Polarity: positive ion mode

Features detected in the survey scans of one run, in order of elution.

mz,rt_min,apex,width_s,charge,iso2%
359.235,16.92,3.5e1,5,-,-
660.520,16.93,7.7e1,7,-,-
368.308,16.93,5.4e1,11,-,-
434.373,16.93,5.0e1,13,-,-
834.242,16.93,4.9e1,5,-,-
557.096,16.93,4.5e1,4,-,-
456.363,16.93,3.6e1,7,-,-
513.423,16.94,1.0e2,9,-,-
510.491,16.94,1.0e2,9,-,-
569.473,16.94,9.9e1,5,-,-
447.358,16.94,9.7e1,5,-,-
547.491,16.94,9.2e1,9,-,-
429.319,16.94,8.7e1,5,-,-
464.410,16.94,7.7e1,3,-,-
540.457,16.94,7.5e1,3,-,-
643.543,16.94,7.5e1,4,-,-
716.569,16.94,7.4e1,7,-,-
397.341,16.94,7.1e1,14,-,-
575.428,16.94,6.8e1,4,-,-
660.501,16.94,5.1e1,4,-,-
583.597,16.94,5.0e1,7,-,-
425.226,16.94,4.5e1,3,-,-
675.494,16.94,4.4e1,5,-,-
215.126,16.94,4.0e1,4,-,-
560.504,16.95,1.0e2,11,-,-
459.347,16.95,9.8e1,18,-,-
540.550,16.95,8.5e1,7,-,-
518.453,16.95,8.2e1,8,-,-
678.657,16.95,6.8e1,5,-,-
682.617,16.95,6.5e1,5,-,-
403.299,16.95,6.4e1,8,-,-
498.498,16.95,5.3e1,5,-,-
833.245,16.95,5.1e1,19,-,-
681.552,16.95,4.1e1,2,-,-
611.631,16.95,3.4e1,7,-,-
700.582,16.95,1.2e2,4,-,-
612.531,16.95,1.2e2,3,-,-
473.365,16.95,1.0e2,13,-,-
550.188,16.95,9.6e1,5,1,-
574.528,16.95,9.0e1,5,-,-
610.618,16.95,8.8e1,4,-,-
450.405,16.95,8.4e1,4,-,-
611.525,16.95,8.2e1,6,-,-
515.424,16.95,7.5e1,21,-,-
674.647,16.95,6.7e1,7,-,-
729.614,16.95,5.1e1,6,-,-
716.708,16.95,3.6e1,5,-,-
699.598,16.96,7.8e1,9,-,-
483.453,16.96,7.0e1,6,-,-
703.565,16.96,7.0e1,6,-,-
596.617,16.96,7.0e1,8,-,-
740.648,16.96,6.0e1,5,-,-
497.383,16.96,6.0e1,3,-,-
471.361,16.96,5.5e1,4,-,-
369.311,16.96,4.0e1,6,-,-
648.635,16.97,9.9e1,9,-,-
447.366,16.97,8.6e1,6,-,-
645.518,16.97,7.3e1,6,-,-
671.556,16.97,6.9e1,5,-,-
367.310,16.97,6.1e1,5,-,-
426.394,16.97,5.0e1,3,-,-
661.635,16.97,4.4e1,7,-,-
451.392,16.98,9.0e1,8,-,-
667.590,16.98,7.5e1,6,-,-
705.536,16.98,6.1e1,6,-,-
768.654,16.98,5.2e1,7,-,-
751.532,16.98,4.5e1,4,-,-
677.485,16.98,3.3e1,6,-,-
416.313,16.98,3.1e1,2,-,-
418.337,16.98,3.0e1,3,-,-
769.495,16.99,1.0e2,4,-,-
789.478,16.99,9.7e1,3,-,-
273.168,16.99,9.0e1,33,-,-
567.569,16.99,6.9e1,10,-,-
649.625,16.99,6.3e1,4,-,-
707.497,16.99,6.0e1,8,-,-
514.438,16.99,5.8e1,3,-,-
389.282,16.99,3.4e1,8,-,-
702.694,16.99,3.1e1,3,-,-
541.557,16.99,2.9e1,3,-,-
469.421,17.00,7.0e1,3,-,-
217.107,17.00,6.9e1,17,-,-
692.651,17.00,6.8e1,3,-,-
549.487,17.01,1.1e2,4,-,-
644.605,17.01,9.0e1,4,-,-
530.445,17.01,7.8e1,6,-,-
834.255,17.01,4.7e1,3,-,-
761.585,17.01,3.7e1,6,-,-
744.585,17.01,7.7e1,6,-,-
382.336,17.01,4.8e1,6,-,-
730.575,17.01,4.4e1,6,-,-
436.377,17.02,8.8e1,14,-,-
525.515,17.02,7.4e1,5,-,-
717.233,17.02,5.4e1,2,-,-
313.233,17.02,5.3e1,3,-,-
402.297,17.02,4.8e1,4,-,-
366.320,17.03,9.3e1,8,-,-
561.510,17.03,9.2e1,7,-,-
609.605,17.03,7.6e1,3,-,-
450.397,17.03,7.3e1,3,-,-
